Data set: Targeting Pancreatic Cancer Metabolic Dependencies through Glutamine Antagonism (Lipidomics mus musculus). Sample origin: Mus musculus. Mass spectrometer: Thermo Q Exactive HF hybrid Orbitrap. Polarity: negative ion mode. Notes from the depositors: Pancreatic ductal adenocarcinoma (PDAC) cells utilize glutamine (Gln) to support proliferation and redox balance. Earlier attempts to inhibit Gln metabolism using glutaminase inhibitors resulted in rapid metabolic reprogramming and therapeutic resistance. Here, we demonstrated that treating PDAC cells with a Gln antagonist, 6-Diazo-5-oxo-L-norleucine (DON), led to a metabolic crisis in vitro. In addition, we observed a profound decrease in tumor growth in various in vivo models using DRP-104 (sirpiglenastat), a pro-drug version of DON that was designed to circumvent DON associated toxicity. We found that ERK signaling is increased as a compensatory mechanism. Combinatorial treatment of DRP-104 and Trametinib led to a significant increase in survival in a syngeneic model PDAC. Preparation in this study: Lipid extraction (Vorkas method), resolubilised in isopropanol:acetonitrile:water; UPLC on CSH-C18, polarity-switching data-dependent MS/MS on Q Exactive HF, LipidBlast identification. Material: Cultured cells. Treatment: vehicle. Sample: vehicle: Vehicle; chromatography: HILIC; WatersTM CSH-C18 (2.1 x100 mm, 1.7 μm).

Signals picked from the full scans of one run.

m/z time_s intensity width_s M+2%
837.5385 890 9.4e3 6 -
414.1472 890 8.6e3 15 -
663.5690 890 8.3e3 11 -
416.9536 890 7.7e3 17 -
820.5868 892 5.5e4 6 -
843.6326 892 5.3e4 13 -
870.6238 892 4.3e4 8 -
782.5714 892 3.5e4 7 -
702.5084 892 2.2e4 26 -
927.6792 892 2.1e4 4 -
810.5190 892 1.1e4 6 -
378.1535 892 9.3e3 7 -
534.2845 892 8.6e3 33 -
484.3307 892 8.5e3 13 -
389.2732 892 6.3e3 13 -
790.5977 893 6.0e4 6 -
681.5266 893 2.7e4 4 -
663.5215 893 2.0e4 6 -
866.5907 893 1.9e4 6 -
375.9851 893 7.8e3 28 -
503.1493 893 6.9e3 20 -
662.5738 895 3.0e4 5 -
906.6608 895 1.9e4 4 -
455.0138 895 1.5e4 77 -
680.5118 895 9.7e3 9 -
939.6802 896 5.4e4 4 -
866.6742 896 4.7e4 5 -
650.5737 896 4.1e4 5 -
842.6295 896 3.6e4 7 -
626.5289 896 3.5e4 5 -
889.7029 896 3.4e4 5 -
869.6485 896 2.3e4 8 -
636.5578 896 1.9e4 8 -
953.6952 896 1.3e4 11 -
835.6301 896 9.2e3 11 -
848.6510 896 8.6e3 12 -
874.6677 896 7.0e3 7 -
516.9841 896 6.2e3 26 -
836.5794 898 4.0e4 7 -
683.5264 898 3.7e4 5 -
842.6630 898 2.0e4 7 -
938.6484 898 1.1e4 8 -
695.5474 898 8.2e3 28 -
583.2459 898 6.3e3 19 -
742.5769 899 4.0e4 11 -
886.6558 899 3.1e4 6 -
798.5643 899 1.9e4 5 -
913.6644 899 1.7e4 5 -
924.6710 899 1.1e4 12 -
443.9727 899 6.7e3 9 -
622.5424 900 7.0e4 8 -
912.6327 900 5.2e4 6 -
625.5173 900 5.1e4 8 -
833.6043 900 3.7e4 5 -
806.5859 900 2.9e4 5 -
608.5267 900 2.8e4 8 -
898.6174 900 2.5e4 6 -
381.0093 900 2.0e4 185 -
860.5805 900 1.7e4 8 -
598.4982 900 1.3e4 8 -
980.6201 900 9.8e3 5 -
888.5889 900 8.8e3 5 -
508.9855 900 6.9e3 27 -
705.5798 901 5.4e4 11 -
883.6923 901 2.7e4 5 -
702.6060 901 2.1e4 9 -
678.5606 901 1.8e4 9 -
613.5056 901 1.1e4 6 -
352.9780 901 7.6e3 30 -
888.6327 903 7.2e4 5 -
632.5495 903 6.7e4 5 -
874.6166 903 3.3e4 5 -
956.6213 903 1.4e4 7 -
784.5830 903 1.3e4 8 -
395.1944 903 7.9e3 30 -
639.5212 904 6.1e4 5 -
697.5629 904 1.1e4 9 -
927.6517 904 8.9e3 9 -
370.2446 904 7.2e3 17 -
572.5014 904 6.4e3 20 -
602.5293 906 4.2e4 7 -
890.6039 906 4.0e4 8 31
917.6233 906 3.6e4 8 -
996.6512 906 3.4e4 8 -
723.5360 906 3.3e4 7 -
982.6355 906 3.3e4 8 -
647.5853 906 3.2e4 5 -
845.6484 906 2.8e4 12 -
563.5524 906 2.1e4 5 -
893.5758 906 1.9e4 11 -
834.6176 906 1.9e4 5 -
671.5265 906 1.8e4 11 -
661.4974 906 1.8e4 4 -
941.6664 906 1.5e4 11 -
842.6740 906 1.4e4 5 -
990.6337 906 1.3e4 7 -
999.6270 906 1.2e4 7 -
920.5973 906 1.2e4 8 -
886.6173 906 1.0e4 7 -
972.6070 906 9.6e3 5 -
